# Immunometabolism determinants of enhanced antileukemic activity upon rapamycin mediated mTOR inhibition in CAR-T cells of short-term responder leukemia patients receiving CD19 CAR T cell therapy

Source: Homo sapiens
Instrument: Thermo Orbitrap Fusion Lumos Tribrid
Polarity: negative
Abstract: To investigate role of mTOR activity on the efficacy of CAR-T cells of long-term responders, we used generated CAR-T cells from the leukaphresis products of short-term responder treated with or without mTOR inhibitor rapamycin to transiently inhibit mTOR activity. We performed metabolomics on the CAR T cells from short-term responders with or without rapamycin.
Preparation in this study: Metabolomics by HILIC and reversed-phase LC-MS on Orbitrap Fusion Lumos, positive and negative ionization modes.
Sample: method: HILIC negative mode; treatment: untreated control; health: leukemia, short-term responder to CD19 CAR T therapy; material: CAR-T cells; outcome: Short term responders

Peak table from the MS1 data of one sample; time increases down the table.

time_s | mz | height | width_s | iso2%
168 | 210.884 | 4.3e4 | 19 | -
168 | 101.024 | 4.9e5 | 109 | -
169 | 130.931 | 1.7e5 | 43 | -
169 | 158.931 | 6.7e4 | 8 | -
169 | 241.083 | 6.3e4 | 14 | -
169 | 141.936 | 4.3e4 | 36 | -
169 | 314.928 | 4.2e4 | 14 | -
169 | 264.951 | 4.1e4 | 6 | -
169 | 131.035 | 5.4e5 | 4 | -
169 | 160.943 | 1.5e5 | 173 | -
169 | 114.921 | 5.5e4 | 4 | -
169 | 738.510 | 4.5e4 | 18 | -
169 | 295.085 | 4.4e4 | 50 | -
170 | 185.046 | 6.8e4 | 83 | -
170 | 172.098 | 5.2e4 | 44 | -
170 | 126.056 | 4.1e4 | 36 | -
170 | 174.954 | 4.7e4 | 69 | -
171 | 103.004 | 3.1e5 | 321 | -
171 | 136.967 | 7.4e4 | 50 | -
171 | 201.077 | 6.4e4 | 79 | -
171 | 152.035 | 5.4e4 | 343 | -
171 | 106.981 | 5.3e4 | 21 | -
171 | 133.051 | 5.2e4 | 53 | -
172 | 103.957 | 1.9e5 | 36 | -
172 | 121.972 | 6.5e4 | 20 | -
172 | 96.960 | 5.1e4 | 125 | -
172 | 172.958 | 3.2e5 | 74 | -
172 | 740.525 | 1.5e5 | 32 | -
172 | 212.835 | 6.6e4 | 32 | -
172 | 744.528 | 4.2e4 | 10 | -
173 | 248.080 | 2.9e5 | 117 | -
173 | 223.798 | 1.7e5 | 34 | -
173 | 135.895 | 1.0e5 | 14 | -
173 | 405.268 | 4.8e4 | 112 | -
173 | 299.186 | 4.3e4 | 12 | -
173 | 127.077 | 4.1e4 | 16 | -
173 | 116.924 | 8.2e4 | 11 | -
173 | 232.979 | 5.2e4 | 46 | -
174 | 158.935 | 1.9e5 | 4 | -
174 | 288.010 | 1.2e5 | 36 | -
174 | 115.015 | 1.1e5 | 13 | -
174 | 154.947 | 7.6e4 | 81 | -
174 | 254.961 | 5.5e4 | 44 | -
174 | 114.921 | 5.4e4 | 8 | -
174 | 287.223 | 4.3e4 | 10 | -
174 | 215.129 | 8.5e4 | 74 | -
175 | 185.013 | 5.8e4 | 23 | -
176 | 116.925 | 8.4e4 | 7 | -
176 | 315.181 | 5.4e4 | 25 | -
176 | 287.979 | 2.5e5 | 6 | -
176 | 88.015 | 5.9e4 | 31 | -
176 | 202.958 | 5.0e4 | 139 | -
176 | 750.545 | 4.3e4 | 9 | -
177 | 144.067 | 7.5e4 | 78 | -
177 | 775.550 | 5.9e4 | 13 | -
177 | 165.019 | 4.8e5 | 32 | -
177 | 239.970 | 4.1e4 | 8 | -
178 | 222.049 | 4.5e4 | 41 | -
178 | 136.122 | 4.2e4 | 7 | -
179 | 212.033 | 1.4e5 | 40 | -
179 | 208.984 | 4.1e4 | 26 | -
179 | 178.815 | 3.8e5 | 35 | -
179 | 160.937 | 2.3e5 | 41 | -
179 | 86.025 | 1.4e5 | 65 | -
179 | 146.046 | 1.0e5 | 48 | -
179 | 174.056 | 5.5e4 | 49 | -
179 | 288.030 | 4.8e4 | 5 | -
180 | 112.991 | 9.4e4 | 3 | -
180 | 269.746 | 6.0e4 | 32 | -
180 | 214.030 | 4.9e4 | 39 | -
181 | 105.960 | 6.4e4 | 22 | -
181 | 761.536 | 6.0e4 | 36 | -
182 | 747.519 | 1.7e5 | 13 | -
183 | 121.078 | 9.2e4 | 18 | -
183 | 176.817 | 2.5e5 | 34 | -
183 | 80.914 | 6.3e4 | 4 | -
184 | 287.979 | 2.2e5 | 21 | -
184 | 247.119 | 6.6e4 | 18 | -
184 | 722.515 | 6.6e4 | 19 | -
184 | 166.023 | 4.6e4 | 31 | -
185 | 112.982 | 8.6e4 | 5 | -
185 | 257.734 | 6.6e4 | 25 | -
185 | 158.931 | 6.4e4 | 4 | -
185 | 185.844 | 4.6e4 | 22 | -
186 | 116.035 | 3.9e5 | 37 | -
186 | 114.921 | 4.7e4 | 7 | -
186 | 180.813 | 1.8e5 | 34 | -
186 | 267.748 | 8.9e4 | 34 | -
186 | 120.071 | 6.1e4 | 16 | -
186 | 259.731 | 5.3e4 | 26 | -
187 | 116.043 | 5.5e4 | 27 | -
187 | 176.056 | 2.5e5 | 34 | -
187 | 255.983 | 1.8e5 | 22 | -
187 | 112.990 | 1.2e5 | 36 | -
187 | 258.782 | 4.8e4 | 26 | -
188 | 313.696 | 5.9e4 | 20 | -
188 | 114.921 | 4.9e4 | 6 | -
188 | 153.982 | 4.5e4 | 48 | -
189 | 169.850 | 5.6e5 | 28 | -
189 | 137.024 | 9.2e4 | 211 | -
189 | 204.858 | 7.2e4 | 27 | -
189 | 136.878 | 6.1e4 | 25 | -
190 | 202.860 | 2.0e5 | 27 | -
190 | 138.875 | 5.7e4 | 24 | -
190 | 176.905 | 5.3e4 | 21 | -
190 | 186.114 | 3.4e5 | 17 | -
190 | 171.848 | 1.7e5 | 25 | -
190 | 229.145 | 1.1e5 | 45 | -
191 | 162.920 | 6.0e4 | 24 | -
191 | 93.035 | 4.4e4 | 17 | -
191 | 200.862 | 1.5e5 | 28 | -
192 | 158.845 | 5.6e4 | 17 | -
192 | 257.981 | 1.9e5 | 20 | -
192 | 116.010 | 1.9e5 | 203 | -
192 | 341.196 | 4.1e4 | 5 | -
193 | 307.900 | 2.5e5 | 23 | -
193 | 218.837 | 5.6e4 | 15 | -
193 | 766.540 | 5.1e4 | 44 | -
193 | 182.811 | 4.4e4 | 27 | -
193 | 78.923 | 4.1e4 | 13 | -
194 | 226.761 | 1.2e5 | 22 | -
194 | 78.922 | 6.0e4 | 19 | -
195 | 160.843 | 1.1e5 | 17 | -
195 | 301.683 | 6.8e4 | 20 | -
195 | 220.835 | 4.2e4 | 22 | -
195 | 258.965 | 5.3e5 | 24 | -
195 | 167.852 | 3.9e5 | 26 | -
195 | 220.767 | 2.8e5 | 23 | -
195 | 309.897 | 2.4e5 | 24 | -
195 | 78.922 | 1.4e5 | 18 | -
195 | 182.825 | 1.4e5 | 17 | -
195 | 373.102 | 1.0e5 | 22 | -
195 | 303.681 | 7.8e4 | 21 | -
195 | 305.679 | 4.5e4 | 14 | -
195 | 257.970 | 4.2e4 | 12 | -
196 | 137.036 | 1.8e5 | 17 | -
196 | 165.894 | 1.0e5 | 24 | -
196 | 184.823 | 7.0e4 | 15 | -
196 | 287.970 | 5.4e4 | 9 | -
196 | 93.046 | 4.9e4 | 14 | -
196 | 216.898 | 4.8e4 | 16 | -
196 | 375.100 | 1.0e5 | 22 | -
196 | 174.907 | 4.5e4 | 19 | -
197 | 224.763 | 5.2e5 | 23 | -
197 | 256.967 | 5.1e5 | 23 | -
197 | 273.976 | 9.3e4 | 18 | -
197 | 179.844 | 8.8e4 | 20 | -
197 | 181.842 | 7.0e4 | 22 | -
197 | 160.922 | 6.9e4 | 19 | -
197 | 267.949 | 6.4e4 | 22 | -
197 | 162.841 | 5.6e4 | 14 | -
197 | 311.698 | 4.9e4 | 23 | -
198 | 163.897 | 1.0e5 | 23 | -
198 | 218.896 | 7.7e4 | 16 | -
198 | 220.894 | 4.5e4 | 13 | -
198 | 112.990 | 1.2e5 | 24 | -
198 | 114.920 | 4.4e4 | 4 | -
199 | 112.992 | 1.0e5 | 2 | -
201 | 112.990 | 1.3e5 | 16 | -
201 | 271.978 | 9.7e4 | 20 | -
201 | 288.010 | 8.4e4 | 34 | -
201 | 158.942 | 7.5e4 | 5 | -
202 | 122.970 | 4.4e4 | 5 | -
203 | 88.988 | 4.4e4 | 103 | -
203 | 114.920 | 4.1e4 | 7 | -
203 | 158.947 | 8.5e4 | 25 | -
203 | 375.031 | 5.9e4 | 14 | -
203 | 94.995 | 4.3e4 | 50 | -
204 | 220.046 | 7.8e4 | 24 | -
204 | 355.045 | 9.6e4 | 26 | -
204 | 178.044 | 4.8e4 | 58 | -
205 | 121.014 | 4.6e4 | 34 | -
205 | 214.145 | 4.4e4 | 54 | -
207 | 116.934 | 1.7e5 | 28 | -
207 | 133.992 | 4.1e4 | 29 | -
208 | 114.920 | 4.7e4 | 4 | -
209 | 200.002 | 8.0e4 | 21 | -
209 | 122.033 | 3.6e5 | 121 | -
209 | 346.000 | 1.0e5 | 35 | -
209 | 245.103 | 8.0e4 | 129 | -
209 | 136.048 | 7.1e4 | 44 | -
209 | 461.313 | 6.3e4 | 35 | -
209 | 315.075 | 4.6e4 | 12 | -
209 | 449.150 | 4.2e4 | 10 | -
210 | 287.979 | 2.4e5 | 7 | -
210 | 288.029 | 4.6e4 | 13 | -
210 | 174.056 | 4.1e4 | 24 | -
210 | 237.062 | 2.8e5 | 76 | -
210 | 71.014 | 2.4e5 | 65 | -
210 | 132.038 | 8.9e4 | 47 | -
210 | 164.046 | 6.0e4 | 5 | -
210 | 201.906 | 5.0e4 | 45 | -
211 | 158.942 | 8.2e4 | 5 | -
211 | 158.947 | 8.2e4 | 7 | -
211 | 150.049 | 4.1e4 | 21 | -
211 | 216.078 | 4.1e4 | 23 | -
212 | 285.979 | 1.3e5 | 28 | -
212 | 240.036 | 7.8e4 | 36 | -
213 | 114.921 | 4.1e4 | 4 | -
213 | 122.970 | 5.8e4 | 8 | -
